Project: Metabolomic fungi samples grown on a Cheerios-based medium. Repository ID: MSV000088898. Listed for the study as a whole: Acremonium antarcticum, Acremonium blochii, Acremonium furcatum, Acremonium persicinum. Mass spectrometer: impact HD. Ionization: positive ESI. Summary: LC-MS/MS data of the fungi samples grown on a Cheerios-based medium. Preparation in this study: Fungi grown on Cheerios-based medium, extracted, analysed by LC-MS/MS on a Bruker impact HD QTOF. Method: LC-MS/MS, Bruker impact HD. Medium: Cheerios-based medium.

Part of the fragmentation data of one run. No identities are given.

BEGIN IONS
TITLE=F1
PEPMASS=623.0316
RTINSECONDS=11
351.9602 13
393.9708 20
413.9798 9
455.9848 16
475.9898 14
477.9922 32
540.0068 93
541.0049 8
558.0146 24
623.0339 100
END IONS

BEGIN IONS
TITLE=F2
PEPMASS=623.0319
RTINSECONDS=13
331.9554 11
393.9703 24
413.9776 15
415.9704 10
455.9907 22
475.9948 13
477.9874 17
540.0060 85
558.0162 32
623.0311 100
END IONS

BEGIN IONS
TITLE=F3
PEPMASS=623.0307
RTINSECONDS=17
393.9695 17
413.9791 16
415.9760 17
455.9849 16
475.9958 29
477.9897 29
540.0043 85
541.0093 17
558.0197 31
623.0322 100
END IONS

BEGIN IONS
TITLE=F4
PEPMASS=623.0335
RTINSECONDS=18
393.9671 23
413.9820 16
415.9695 16
455.9863 15
475.9901 18
477.9893 27
540.0061 82
541.0057 9
558.0181 24
623.0345 100
END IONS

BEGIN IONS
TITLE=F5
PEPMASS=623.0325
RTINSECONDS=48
393.9683 13
413.9734 11
415.9694 10
455.9872 10
475.9974 19
477.9895 31
540.0035 81
541.0145 6
558.0178 31
623.0323 100
END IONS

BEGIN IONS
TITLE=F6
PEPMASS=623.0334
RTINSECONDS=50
393.9701 17
413.9743 18
415.9724 11
455.9854 23
475.9909 22
477.9866 37
540.0049 97
541.0084 19
558.0184 33
623.0332 100
END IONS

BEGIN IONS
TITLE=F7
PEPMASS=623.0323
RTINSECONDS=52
331.9560 10
393.9674 21
413.9727 16
415.9751 10
455.9839 15
475.9933 19
477.9882 31
540.0036 90
558.0125 17
623.0317 100
END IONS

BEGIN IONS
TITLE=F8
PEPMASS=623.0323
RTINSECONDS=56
331.9495 12
393.9688 20
413.9747 9
455.9923 16
457.9783 9
475.9918 13
477.9872 24
540.0062 70
558.0143 32
623.0314 100
END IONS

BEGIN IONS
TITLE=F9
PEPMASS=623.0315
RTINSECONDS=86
269.9319 9
393.9653 12
413.9721 9
415.9741 9
475.9947 21
477.9878 25
540.0058 73
541.0114 12
558.0159 22
623.0297 100
END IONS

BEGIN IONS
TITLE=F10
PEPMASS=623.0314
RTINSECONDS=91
393.9685 19
415.9690 11
455.9887 9
475.9901 19
477.9884 27
540.0058 83
541.0072 10
558.0168 28
559.0217 9
623.0340 100
END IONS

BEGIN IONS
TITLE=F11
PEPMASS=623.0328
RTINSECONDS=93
289.9386 8
393.9719 13
413.9739 17
415.9723 10
455.9881 12
475.9928 15
477.9897 26
540.0032 69
558.0140 17
623.0317 100
END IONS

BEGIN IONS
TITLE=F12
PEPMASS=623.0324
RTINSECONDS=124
289.9419 11
331.9527 12
393.9650 17
455.9910 17
475.9920 24
477.9886 31
540.0052 88
541.0093 10
558.0133 30
623.0315 100
END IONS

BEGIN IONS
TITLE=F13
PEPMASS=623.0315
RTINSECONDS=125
331.9502 10
393.9691 18
413.9784 14
415.9718 13
455.9921 9
475.9944 26
477.9883 42
540.0056 97
558.0157 28
623.0284 100
END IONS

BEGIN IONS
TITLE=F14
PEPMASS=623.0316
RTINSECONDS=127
393.9686 27
413.9785 7
415.9718 11
455.9830 18
475.9969 25
477.9913 26
540.0048 72
541.0111 10
558.0175 30
623.0324 100
END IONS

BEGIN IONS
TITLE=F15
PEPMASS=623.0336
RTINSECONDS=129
289.9393 9
351.9573 8
393.9703 19
413.9781 8
455.9837 20
475.9946 13
477.9872 39
540.0041 85
558.0195 22
623.0284 100
END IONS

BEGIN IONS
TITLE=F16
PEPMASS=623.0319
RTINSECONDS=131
393.9698 17
413.9782 10
415.9686 9
455.9917 13
475.9966 25
477.9880 22
540.0060 100
541.0007 10
558.0153 27
623.0306 94
END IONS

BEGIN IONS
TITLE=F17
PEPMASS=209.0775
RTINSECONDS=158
91.0551 11
119.0462 22
137.0587 24
138.9630 7
147.0441 20
150.0306 16
165.0536 100
166.0552 9
174.9836 13
193.0469 18
END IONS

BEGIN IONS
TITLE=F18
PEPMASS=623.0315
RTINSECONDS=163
331.9520 11
393.9688 21
413.9767 14
415.9736 17
455.9840 12
475.9890 19
477.9882 43
540.0055 100
558.0156 24
623.0295 98
END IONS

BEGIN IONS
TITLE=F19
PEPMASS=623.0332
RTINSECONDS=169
393.9731 18
413.9761 13
415.9656 11
455.9882 17
475.9967 20
477.9924 23
540.0053 85
541.0105 13
558.0167 18
623.0323 100
END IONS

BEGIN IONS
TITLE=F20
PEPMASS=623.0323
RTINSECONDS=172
351.9608 9
393.9710 15
413.9755 18
415.9734 13
455.9875 14
475.9933 19
477.9912 32
540.0048 81
558.0157 21
623.0308 100
END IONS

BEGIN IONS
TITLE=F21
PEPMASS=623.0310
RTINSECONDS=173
331.9587 9
393.9687 20
413.9738 12
415.9688 14
455.9872 15
475.9815 13
477.9887 32
540.0020 81
558.0134 26
623.0336 100
END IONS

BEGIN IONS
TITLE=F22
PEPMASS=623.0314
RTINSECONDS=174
291.9416 11
393.9705 25
413.9751 10
415.9659 15
455.9868 15
475.9980 30
477.9879 27
540.0082 96
558.0153 34
623.0338 100
END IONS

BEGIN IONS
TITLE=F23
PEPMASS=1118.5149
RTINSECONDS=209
366.1792 15
388.1622 100
389.1665 36
390.1678 4
753.3365 5
754.3419 7
755.3655 4
END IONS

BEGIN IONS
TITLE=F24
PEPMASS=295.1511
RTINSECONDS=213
123.0777 6
145.0620 21
146.0670 6
161.0578 5
175.0739 100
176.0787 11
203.1108 5
219.0643 30
220.0667 6
223.0744 16
END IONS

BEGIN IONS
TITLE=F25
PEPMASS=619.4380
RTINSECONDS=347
123.0390 13
123.0771 10
139.0716 8
181.0820 8
197.0768 8
251.1223 9
477.9933 10
540.0021 32
558.0126 15
619.4393 100
END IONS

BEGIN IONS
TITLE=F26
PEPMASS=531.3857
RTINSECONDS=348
95.0840 5
123.0394 6
137.0561 6
193.0857 5
197.0768 5
209.0787 5
237.1073 4
255.1219 5
269.1367 4
531.3854 100
END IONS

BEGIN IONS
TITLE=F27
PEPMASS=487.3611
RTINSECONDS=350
121.0631 5
123.0408 10
123.0762 6
137.0554 8
197.0786 4
209.0782 13
223.0950 5
251.1224 4
255.1146 4
487.3596 100
END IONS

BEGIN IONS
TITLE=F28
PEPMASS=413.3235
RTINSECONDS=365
123.0403 7
123.0782 8
135.0791 5
137.0933 3
179.0689 3
181.0836 4
209.0765 11
217.1036 4
223.0963 4
413.3239 100
END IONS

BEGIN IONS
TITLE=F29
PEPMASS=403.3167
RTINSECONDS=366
95.0838 9
111.0781 10
115.0738 10
137.0577 12
138.0612 9
179.1031 8
181.0818 9
197.1133 9
255.1196 12
403.3191 100
END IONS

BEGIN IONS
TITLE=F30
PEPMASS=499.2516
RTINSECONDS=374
123.0414 100
137.0575 45
165.0533 48
179.0667 46
181.0808 96
195.0976 53
197.0769 51
209.0767 56
223.0897 45
237.1091 94
END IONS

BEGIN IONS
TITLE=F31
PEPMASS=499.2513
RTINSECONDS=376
123.0400 66
123.0784 64
137.0560 100
149.0568 47
179.0658 64
181.0809 77
197.0787 58
237.1060 95
239.0531 64
255.1214 71
END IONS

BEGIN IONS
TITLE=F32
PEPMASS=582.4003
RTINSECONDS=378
123.0413 31
169.0480 23
204.1372 20
209.0766 20
230.1175 71
232.1336 100
237.1082 22
276.1226 66
304.1170 31
322.1283 44
END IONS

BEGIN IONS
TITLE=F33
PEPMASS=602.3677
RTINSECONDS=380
123.0397 35
137.0562 14
181.0832 16
195.0987 24
197.0772 17
209.0783 33
223.0921 22
237.1075 15
329.1547 19
602.3660 100
END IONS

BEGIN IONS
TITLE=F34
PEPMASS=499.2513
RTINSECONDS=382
123.0396 100
179.0656 41
181.0831 81
183.0592 40
193.0822 46
209.0756 36
237.1074 40
251.1265 43
295.1506 56
311.1458 32
END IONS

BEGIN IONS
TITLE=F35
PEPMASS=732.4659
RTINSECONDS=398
123.0402 1
255.1189 1
329.1558 1
602.3329 1
674.3825 1
676.4037 6
677.4062 2
678.4098 1
730.4509 15
732.4661 100
END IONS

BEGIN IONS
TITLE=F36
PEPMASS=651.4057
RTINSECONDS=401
123.0390 32
137.0554 25
181.0814 29
195.0975 28
209.0759 23
323.1464 23
337.1614 26
649.3923 84
649.4462 39
651.4089 100
END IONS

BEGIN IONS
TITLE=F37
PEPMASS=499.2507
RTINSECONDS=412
123.0394 100
137.0552 42
181.0818 86
193.0838 33
195.0962 53
209.0770 35
237.1093 59
255.1201 40
295.1512 67
497.2366 35
END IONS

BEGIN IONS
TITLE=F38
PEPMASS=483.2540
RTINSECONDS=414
123.0401 100
179.1040 31
181.0819 48
195.0974 41
209.0778 53
235.1282 40
237.1080 59
295.1510 31
481.2755 37
483.2569 33
END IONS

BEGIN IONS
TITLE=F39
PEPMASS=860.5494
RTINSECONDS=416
123.0405 1
137.0563 2
195.0981 1
237.1092 2
255.1200 1
443.2266 1
804.4871 3
805.4849 1
858.5355 6
860.5494 100
END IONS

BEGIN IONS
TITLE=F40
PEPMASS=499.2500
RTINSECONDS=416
121.0619 47
123.0402 100
137.0547 57
179.0668 55
181.0825 88
197.0761 50
209.0787 64
237.1084 84
253.1015 45
267.1196 54
END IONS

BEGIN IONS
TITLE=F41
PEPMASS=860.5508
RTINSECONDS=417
123.0402 1
137.0559 1
195.0974 1
197.0769 1
237.1115 1
255.1200 1
804.4866 4
805.4934 2
858.5336 19
860.5504 100
END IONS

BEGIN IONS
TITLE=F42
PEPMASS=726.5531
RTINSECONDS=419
252.2316 43
276.2686 100
277.2708 23
294.2789 16
348.2891 18
366.3006 18
498.4696 18
510.4687 31
528.4811 40
546.4887 19
END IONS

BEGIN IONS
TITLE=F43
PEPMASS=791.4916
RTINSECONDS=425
123.0400 2
137.0560 2
181.0811 1
195.0980 1
209.0759 1
237.1083 2
255.1189 1
735.4317 4
736.4312 2
791.4922 100
END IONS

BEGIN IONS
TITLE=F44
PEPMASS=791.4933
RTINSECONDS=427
123.0402 2
137.0559 1
195.0978 1
209.0775 1
237.1088 1
255.1180 1
661.3608 1
735.4274 5
736.4338 2
791.4937 100
END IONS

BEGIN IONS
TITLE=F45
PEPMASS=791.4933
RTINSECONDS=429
123.0400 2
137.0557 2
181.0833 1
195.0971 1
209.0783 2
255.1182 1
329.1583 1
735.4318 5
736.4309 2
791.4945 100
END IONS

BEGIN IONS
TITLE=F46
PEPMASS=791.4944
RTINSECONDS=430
123.0400 6
137.0549 3
181.0830 4
195.0990 4
197.0774 5
209.0760 3
237.1100 3
255.1206 2
735.4302 5
791.4932 100
END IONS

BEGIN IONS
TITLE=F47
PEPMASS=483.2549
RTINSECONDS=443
123.0393 100
181.0817 59
195.0965 42
209.0762 28
221.1137 26
223.0928 49
235.1318 45
237.1094 68
283.1174 29
295.1501 43
END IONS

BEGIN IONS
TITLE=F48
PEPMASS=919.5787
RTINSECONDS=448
123.0406 3
137.0574 2
181.0814 2
209.0783 2
223.0913 2
269.1349 2
311.1446 2
381.1843 2
863.5143 2
919.5777 100
END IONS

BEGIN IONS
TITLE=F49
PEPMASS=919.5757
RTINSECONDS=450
123.0399 4
137.0540 2
181.0790 3
195.0981 3
197.0777 3
209.0779 2
211.0936 2
253.1028 3
863.5148 3
919.5753 100
END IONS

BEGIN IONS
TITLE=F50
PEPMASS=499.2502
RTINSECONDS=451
123.0409 100
137.0567 46
181.0820 82
195.0974 48
197.0787 48
209.0768 43
237.1088 66
251.1246 46
255.1176 46
295.1526 44
END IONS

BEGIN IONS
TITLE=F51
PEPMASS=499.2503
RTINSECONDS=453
123.0403 100
137.0551 29
179.0659 33
181.0820 58
195.0987 35
235.1292 28
237.1098 59
251.1239 31
253.1025 39
255.1173 43
END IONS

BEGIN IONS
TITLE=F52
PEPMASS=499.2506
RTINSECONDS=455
123.0401 100
137.0550 40
181.0814 55
193.0800 34
195.0987 41
209.0782 35
237.1105 35
251.1259 42
255.1168 51
295.1508 33
END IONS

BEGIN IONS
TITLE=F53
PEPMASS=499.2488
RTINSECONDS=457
123.0397 100
137.0550 70
179.0646 53
181.0826 89
195.0977 75
197.0763 42
209.0777 44
223.0925 34
237.1064 57
255.1180 45
END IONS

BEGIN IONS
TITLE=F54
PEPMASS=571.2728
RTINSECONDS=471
123.0390 97
137.0556 63
179.0659 41
181.0805 100
193.0806 39
197.0776 59
209.0796 39
237.1102 67
255.1197 44
329.1531 41
END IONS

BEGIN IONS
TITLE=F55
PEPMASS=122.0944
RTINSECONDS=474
77.0374 4
79.0534 8
81.0678 2
92.0464 2
95.0442 2
105.0435 7
106.0637 28
107.0708 25
120.0788 9
122.0950 100
END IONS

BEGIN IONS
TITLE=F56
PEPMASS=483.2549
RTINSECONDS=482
121.0606 42
122.0942 41
123.0397 100
137.0552 39
181.0808 65
195.0972 37
209.0777 48
223.0924 42
237.1091 66
483.2569 45
END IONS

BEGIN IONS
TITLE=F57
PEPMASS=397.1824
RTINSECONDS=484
123.0407 76
137.0564 55
181.0825 59
193.0814 52
207.0967 79
209.0774 90
237.1065 64
267.1185 100
395.2062 51
397.1859 55
END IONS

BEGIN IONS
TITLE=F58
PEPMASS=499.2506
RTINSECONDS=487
123.0403 100
137.0560 43
181.0826 74
195.0989 69
197.0763 47
209.0775 52
223.0928 46
237.1087 66
251.1242 44
255.1165 51
END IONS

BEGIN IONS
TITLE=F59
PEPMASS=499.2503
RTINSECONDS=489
123.0398 100
137.0563 43
181.0813 59
195.0980 69
197.0779 29
209.0762 42
223.0946 32
237.1070 42
255.1186 46
295.1501 35
END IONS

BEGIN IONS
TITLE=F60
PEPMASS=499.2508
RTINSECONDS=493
123.0399 100
179.0653 28
181.0829 51
195.0981 41
223.0919 35
235.1278 26
237.1095 51
255.1209 58
267.1218 26
295.1505 26
END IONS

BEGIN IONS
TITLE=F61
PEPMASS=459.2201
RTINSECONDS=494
123.0402 54
137.0552 36
165.0526 17
181.0821 19
183.0643 16
193.0837 19
195.0979 24
237.1072 17
255.1181 20
457.3501 100
END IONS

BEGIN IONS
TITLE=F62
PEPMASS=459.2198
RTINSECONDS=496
123.0393 50
137.0558 28
179.0678 19
181.0832 31
183.0608 17
197.0786 36
209.0783 20
255.1200 31
269.1356 26
457.3473 100
END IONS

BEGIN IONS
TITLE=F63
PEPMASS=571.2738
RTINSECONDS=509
123.0404 100
137.0555 56
181.0826 52
195.0996 43
197.0772 44
209.0768 31
237.1085 52
253.1413 35
255.1196 44
329.1595 47
END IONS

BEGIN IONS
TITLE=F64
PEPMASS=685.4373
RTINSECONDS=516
123.0403 3
137.0554 1
181.0836 1
193.0825 1
195.0972 2
209.0764 1
223.0910 1
253.1036 1
267.1195 1
685.4372 100
END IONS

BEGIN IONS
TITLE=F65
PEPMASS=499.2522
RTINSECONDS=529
121.0621 37
123.0400 100
177.0854 34
179.0671 37
181.0814 55
197.0765 33
209.0778 32
235.1288 46
237.1089 63
255.1180 35
END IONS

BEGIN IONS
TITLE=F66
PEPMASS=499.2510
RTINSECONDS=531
123.0403 100
137.0550 47
179.0681 45
181.0820 62
195.0985 52
197.0773 30
209.0778 41
223.0938 35
237.1087 49
255.1196 54
END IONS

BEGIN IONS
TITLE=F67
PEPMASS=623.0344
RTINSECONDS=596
393.9728 14
413.9790 9
415.9711 12
455.9854 16
475.9998 13
477.9900 28
540.0036 88
541.0128 8
558.0129 19
623.0334 100
END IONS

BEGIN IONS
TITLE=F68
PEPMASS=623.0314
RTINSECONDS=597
289.9426 10
331.9547 16
393.9721 16
413.9753 11
415.9761 13
475.9894 16
477.9898 33
540.0073 84
558.0168 26
623.0313 100
END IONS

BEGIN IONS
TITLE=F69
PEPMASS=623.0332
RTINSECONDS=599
331.9518 9
393.9710 18
413.9721 9
415.9674 14
455.9892 15
475.9942 15
477.9903 32
540.0085 84
558.0152 21
623.0333 100
END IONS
